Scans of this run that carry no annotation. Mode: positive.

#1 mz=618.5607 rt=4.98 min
278.2815|999
276.2658|703
358.2109|508
279.2853|326
277.2726|232
356.2027|223
342.2054|203
340.2059|191
182.1893|188
615.4537|153

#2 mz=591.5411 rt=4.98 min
278.2819|999
279.2852|186
280.2860|114
196.2068|102
286.3304|76
198.1955|69
214.7689|67
215.0840|64
123.1115|61
188.0754|61

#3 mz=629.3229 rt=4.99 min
278.2811|999
279.2826|192
280.2902|140
202.9054|77
576.7338|77
141.0128|74
302.0842|66
195.1253|65
83.0809|63
530.6038|61

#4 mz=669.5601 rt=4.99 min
278.2828|999
279.2848|347
490.7782|252
216.0220|243
149.0393|228
309.3785|224
163.8271|209
287.9256|176
336.1116|176
591.0319|171

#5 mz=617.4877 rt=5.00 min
276.2657|999
617.4894|759
360.2059|265
277.2683|261
358.2161|236
342.2027|233
359.2382|222
338.1887|212
615.4606|212
523.8578|187

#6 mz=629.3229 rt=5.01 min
278.2781|999
107.9662|274
273.0761|252
460.2057|231
543.4069|220
247.1628|204
332.8934|193
344.4049|188
627.3057|183
439.8513|166

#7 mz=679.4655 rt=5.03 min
679.4615|999
431.5259|189
419.9003|161
365.8036|158
373.7722|158
296.1667|154
435.9904|154
529.7234|154
461.3636|151
291.1699|144

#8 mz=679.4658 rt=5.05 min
400.8387|999
540.1411|999
622.4005|961
534.2455|867
660.5312|848
341.2395|829
204.0865|735
277.1467|716
588.4265|678
344.1835|641

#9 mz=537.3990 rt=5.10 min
537.3912|999
212.8975|296
422.0038|286
369.1983|262
119.0816|252
259.9374|252
361.4280|247
401.1856|247
495.7734|247
391.7812|233

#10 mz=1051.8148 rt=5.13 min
537.3858|999
438.8799|206
538.4286|176
129.0632|173
711.7197|173
156.9462|170
539.3932|166
728.7213|163
133.9862|160
655.9717|153

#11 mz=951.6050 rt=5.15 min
437.1943|999
537.3898|467
438.2006|432
177.0113|310
161.1129|292
532.0408|280
908.1020|275
461.2109|240
602.7764|240
435.1607|228

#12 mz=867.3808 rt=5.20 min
453.1646|999
454.1702|376
455.1673|141
437.1906|66
339.2497|62
453.0524|58
257.8334|56
190.9029|54
251.8569|54
396.4040|52

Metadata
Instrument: maXis
Sample: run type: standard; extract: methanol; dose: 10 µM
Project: NIH Pharmacologically Active Library
